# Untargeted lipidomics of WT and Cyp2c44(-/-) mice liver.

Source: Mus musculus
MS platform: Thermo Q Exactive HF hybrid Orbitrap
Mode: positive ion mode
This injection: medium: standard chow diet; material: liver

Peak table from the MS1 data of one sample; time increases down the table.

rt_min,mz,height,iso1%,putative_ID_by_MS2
9.24,784.6683,2.5e7,50,HexCer 40:1;O2; C46H89NO8 [M+H]+
9.24,602.5866,1.1e7,43,C40H76NO2+
9.26,594.5817,4.5e7,45,
9.26,827.7006,4.1e7,48,
9.26,833.7113,3.1e7,51,
9.26,626.5723,2.9e7,41,DG 35:1; C38H72O5 [M+NH4]+
9.26,652.5881,2.6e7,43,DG 37:2; C40H74O5 [M+NH4]+
9.26,690.6041,1.2e7,-,DG 40:4; C43H76O5 [M+NH4]+
9.29,801.6858,1.2e9,51,
9.31,844.6799,1.9e7,55,PC 40:1; C48H94NO8P [M+H]+
9.32,744.5938,2.9e8,55,
9.32,634.6141,1.0e8,45,C41H79NO3 [M+H]+
9.32,727.5674,2.9e7,55,
9.32,616.6033,1.2e7,42,C41H78NO2+
9.33,666.6040,2.0e8,45,
9.33,269.2262,1.0e8,21,
9.33,608.5975,6.2e7,46,
9.33,906.7759,1.8e7,58,
9.33,904.7615,1.6e7,64,
9.33,870.6955,1.4e7,53,PC 42:2; C50H96NO8P [M+H]+
9.33,798.6843,1.2e7,46,HexCer 41:1;O2; C47H91NO8 [M+H]+
9.35,640.5884,1.2e8,44,C39H78NO5+
9.35,692.6197,4.0e7,48,
9.35,841.7171,1.3e7,56,SM 44:2;O2; C49H97N2O6P [M+H]+
9.36,614.5725,1.0e7,40,DG 34:0; C37H72O5 [M+NH4]+
9.38,815.7015,1.5e9,53,
9.38,203.9212,1.1e7,15,
9.39,1463.3189,1.1e7,-,
9.41,648.6296,5.7e8,47,Cer 42:2;O2; C42H81NO3 [M+H]+
9.41,630.6187,6.1e7,47,C42H80NO2+
9.41,1296.2480,2.5e7,96,C84H163N2O6+
9.41,812.7008,1.3e7,-,HexCer 42:1;O2; C48H93NO8 [M+H]+
9.43,1270.2328,3.3e7,92,
9.44,622.6143,5.6e8,44,Cer 40:1;O2; C40H79NO3 [M+H]+
9.44,604.6028,7.1e7,43,C40H78NO2+
9.44,1244.2174,2.8e7,86,C80H159N2O6+
9.44,582.5821,1.7e7,38,
9.46,829.7171,9.1e7,53,
9.46,1515.0039,2.1e7,96,
9.46,1464.9882,1.7e7,89,
9.47,1040.7709,1.9e7,76,
9.47,651.6487,1.1e7,26,
9.48,890.7825,2.8e7,60,
9.48,990.7556,2.0e7,74,C65H96O6 [M+NH4]+
9.48,662.6456,1.6e7,45,Cer 43:2;O2; C43H83NO3 [M+H]+
9.48,916.7976,1.0e7,59,
9.48,1491.0028,1.0e7,91,
9.48,938.7808,9.7e6,61,
9.50,636.6299,2.8e8,46,
9.50,694.6356,4.9e7,49,DG 40:2; C43H80O5 [M+NH4]+
9.50,618.6192,3.7e7,47,C41H80NO2+
9.50,940.7399,2.9e7,69,C61H94O6 [M+NH4]+
9.51,1440.9882,2.4e7,86,
9.51,1273.2524,9.7e6,47,
9.52,1467.0034,7.7e7,94,
9.52,668.6198,3.9e7,46,DG 38:1; C41H78O5 [M+NH4]+
9.52,599.5034,1.6e7,44,
9.54,269.2261,2.3e9,22,
9.54,525.4658,1.5e7,38,
9.54,1066.9521,1.3e7,79,
9.56,213.1636,1.4e7,15,C16H21+
9.56,201.1634,1.0e7,16,
9.57,812.6566,6.5e8,60,
9.57,795.6302,5.1e7,61,
9.57,966.7553,3.4e7,65,TG 60:13; C63H96O6 [M+NH4]+
9.59,992.7706,1.6e8,73,TG 62:14; C65H98O6 [M+NH4]+
9.59,916.7409,3.6e7,67,
9.59,1300.2798,1.5e7,95,C84H167N2O6+
9.59,888.7671,1.4e7,59,C55H98O7 [M+NH4]+
9.59,890.7250,1.2e7,66,
9.59,1493.0190,1.1e7,96,
9.61,650.6454,3.2e8,47,Cer 42:1;O2; C42H83NO3 [M+H]+
9.61,942.7552,1.4e8,67,TG 58:11; C61H96O6 [M+NH4]+
9.61,632.6346,4.2e7,46,
9.62,1443.0033,1.3e7,92,
9.64,1469.0187,7.8e7,90,
9.65,664.6608,2.5e7,47,Cer 43:1;O2; C43H85NO3 [M+H]+
9.65,1495.0328,1.4e7,92,
9.67,1020.8014,2.0e7,76,C67H102O6 [M+NH4]+
9.69,866.7252,3.9e7,60,TG 52:7; C55H92O6 [M+NH4]+
9.69,890.7828,2.6e7,65,
9.69,840.7091,1.3e7,55,TG 50:6; C53H90O6 [M+NH4]+
9.69,916.7974,1.1e7,67,
9.70,918.7565,4.3e8,66,TG 56:9; C59H96O6 [M+NH4]+
9.70,892.7411,1.6e8,66,
9.70,816.7087,2.9e7,52,
9.70,764.6771,1.2e7,53,
9.72,944.7705,5.6e8,68,TG 58:10; C61H98O6 [M+NH4]+
9.72,994.7859,1.2e8,75,TG 62:13; C65H100O6 [M+NH4]+
9.72,842.7249,3.9e7,57,TG 50:5; C53H92O6 [M+NH4]+
9.72,790.6933,1.8e7,52,
9.73,269.2261,5.2e8,21,
9.73,968.7703,2.1e8,69,TG 60:12; C63H98O6 [M+NH4]+
9.73,1472.0373,2.6e7,47,
9.77,868.7406,1.2e8,63,TG 52:6; C55H94O6 [M+NH4]+
9.77,996.7989,8.4e7,74,
9.77,932.7712,3.7e7,64,TG 57:9; C60H98O6 [M+NH4]+
9.77,880.7188,2.0e7,-,
9.77,523.4501,1.3e7,37,C36H59O2+
9.77,830.7247,1.0e7,62,TG 49:4; C52H92O6 [M+NH4]+
9.78,970.7844,2.4e8,69,
9.78,906.7562,5.9e7,62,
9.78,882.7585,1.7e7,66,
9.78,1022.8164,1.6e7,73,C67H108NO6+
9.78,856.7411,1.5e7,62,TG 51:5; C54H94O6 [M+NH4]+
9.78,541.4606,1.5e7,37,C36H61O3+
9.78,892.7970,1.2e7,62,
9.80,894.7560,4.6e8,64,TG 54:7; C57H96O6 [M+NH4]+
9.81,844.7402,1.6e8,58,
9.81,818.7242,5.3e7,53,
9.81,792.7088,1.3e7,49,
9.83,946.7851,5.0e8,68,
9.83,870.7561,4.0e8,61,TG 52:5; C55H96O6 [M+NH4]+
9.84,920.7715,9.9e8,65,
9.88,999.8195,1.4e7,55,
9.89,922.7849,8.2e8,64,
9.89,948.7999,2.4e8,65,
9.89,858.7563,6.8e7,59,TG 51:4; C54H96O6 [M+NH4]+
9.89,884.7719,4.9e7,60,
9.89,908.7717,4.5e7,66,TG 55:7; C58H98O6 [M+NH4]+
9.89,934.7863,3.8e7,71,TG 57:8; C60H100O6 [M+NH4]+
9.89,832.7400,1.8e7,56,TG 49:3; C52H94O6 [M+NH4]+
9.91,896.7709,5.7e8,64,TG 54:6; C57H98O6 [M+NH4]+
9.91,974.8155,5.7e7,65,C63H108NO6+
9.93,898.7860,6.7e8,61,
9.95,846.7564,2.8e8,59,
9.96,872.7719,1.0e9,61,
9.96,820.7401,3.3e7,54,TG 48:2; C51H94O6 [M+NH4]+
9.98,910.7851,1.7e7,65,TG 55:6; C58H100O6 [M+NH4]+
10.01,924.8011,7.4e8,64,
10.01,950.8155,2.1e8,68,TG 58:7; C61H104O6 [M+NH4]+
10.01,860.7722,1.8e8,59,TG 51:3; C54H98O6 [M+NH4]+
10.01,886.7872,1.2e8,61,TG 53:4; C56H100O6 [M+NH4]+
10.01,976.8321,4.2e7,72,
10.01,834.7559,3.4e7,61,TG 49:2; C52H96O6 [M+NH4]+
10.01,936.8019,2.5e7,69,TG 57:7; C60H102O6 [M+NH4]+
10.01,912.8017,2.1e7,59,
10.04,900.8013,7.6e8,63,
10.06,874.8666,1.2e7,-,
10.06,874.8872,1.0e7,52,
10.09,874.7873,1.4e9,61,
10.09,218.6925,1.0e7,-,
10.10,848.7721,4.2e8,58,
10.10,822.7556,4.0e7,56,TG 48:1; C51H96O6 [M+NH4]+
10.12,926.8177,2.3e8,65,TG 56:5; C59H104O6 [M+NH4]+
10.12,888.8022,1.8e8,62,TG 53:3; C56H102O6 [M+NH4]+
10.12,862.7878,1.6e8,61,
10.12,952.8319,8.3e7,69,
10.12,914.8176,3.9e7,66,TG 55:4; C58H104O6 [M+NH4]+
10.12,978.8470,2.0e7,73,TG 60:7; C63H108O6 [M+NH4]+
10.12,714.6190,1.5e7,57,CE 22:6; C49H76O2 [M+NH4]+
10.12,886.8597,1.3e7,58,
10.14,928.8309,2.2e8,56,
10.14,836.7717,3.3e7,62,TG 49:1; C52H98O6 [M+NH4]+
10.15,902.8176,5.5e8,65,
10.18,876.8031,1.3e9,62,TG 52:2; C55H102O6 [M+NH4]+
10.18,219.1964,9.7e6,-,
10.22,850.7879,3.9e8,60,
10.24,890.8184,2.1e8,63,TG 53:2; C56H104O6 [M+NH4]+
10.24,916.8337,6.1e7,67,TG 55:3; C58H106O6 [M+NH4]+
10.24,824.7716,3.9e7,60,
10.24,954.8478,3.8e7,62,
10.24,980.8630,1.1e7,80,
10.24,942.8479,9.9e6,67,TG 57:4; C60H108O6 [M+NH4]+
10.25,369.3511,2.6e8,30,C27H45+
10.25,666.6189,2.0e8,49,CE 18:2; C45H76O2 [M+NH4]+
10.25,864.8032,8.4e7,60,TG 51:1; C54H102O6 [M+NH4]+
10.25,874.7877,2.5e7,57,
10.25,888.8758,1.4e7,65,
10.25,640.6034,1.1e7,49,CE 16:1; C43H74O2 [M+NH4]+
10.25,860.8083,1.1e7,55,C55H102O5 [M+NH4]+
10.26,930.8493,4.1e8,65,
10.26,956.8632,9.5e7,65,TG 58:4; C61H110O6 [M+NH4]+
10.26,1315.1999,6.7e7,100,C90H156NO4+
10.26,1289.1847,5.0e7,99,
10.26,1263.1685,1.2e7,96,
10.27,904.8343,7.9e8,63,TG 54:2; C57H106O6 [M+NH4]+
10.29,202.2163,1.5e7,14,C12H28NO+
10.31,878.8190,4.2e8,60,
10.32,852.8035,5.9e7,58,
10.32,944.8643,2.1e7,71,
10.32,982.8787,9.7e6,72,TG 60:5; C63H112O6 [M+NH4]+
10.32,541.4607,9.5e6,37,C36H61O3+
10.34,918.8499,5.5e7,64,TG 55:2; C58H108O6 [M+NH4]+
10.34,892.8345,3.7e7,60,
10.36,958.8800,1.4e8,67,
10.36,862.8245,3.8e7,61,C55H104O5 [M+NH4]+
10.36,984.8952,2.8e7,68,TG 60:4; C63H114O6 [M+NH4]+
10.36,888.8399,1.0e7,61,C57H110NO5+
10.37,932.8658,2.2e8,66,
10.37,836.8084,2.7e7,60,C53H102O5 [M+NH4]+
10.38,1326.2753,2.8e7,96,
10.38,675.6787,9.9e6,50,
10.40,369.3513,5.2e8,29,C27H45+
10.40,1319.2323,1.3e8,100,
10.40,668.6349,1.0e8,50,CE 18:1; C45H78O2 [M+NH4]+
10.41,906.8504,1.4e8,65,TG 54:1; C57H108O6 [M+NH4]+
10.41,1293.2171,5.7e7,100,
10.43,880.8349,1.7e7,60,
10.43,1267.2018,1.3e7,97,
10.44,946.8805,1.2e7,66,TG 57:2; C60H112O6 [M+NH4]+
10.46,890.8567,1.4e7,66,C57H112NO5+
10.46,920.8662,1.3e7,65,
10.47,986.9121,2.8e7,70,TG 60:3; C63H116O6 [M+NH4]+
10.47,864.8408,2.5e7,63,C55H106O5 [M+NH4]+
10.49,960.8967,5.8e7,69,
10.49,838.8248,9.8e6,57,
10.51,934.8822,4.4e7,67,
10.56,1195.1246,1.9e7,97,
10.59,988.9280,1.3e7,69,
10.61,962.9123,1.1e7,70,TG 58:1; C61H116O6 [M+NH4]+
10.66,1263.1853,3.6e7,99,
10.70,1066.9527,8.1e7,79,
10.78,1331.2478,1.9e7,101,
10.91,758.5713,1.5e7,47,PC 34:2; C42H80NO8P [M+H]+
10.91,806.5712,9.8e6,-,PC 38:6; C46H80NO8P [M+H]+
10.94,1066.9525,3.4e7,79,
11.06,447.3465,1.0e7,-,
11.80,237.0831,1.7e7,10,
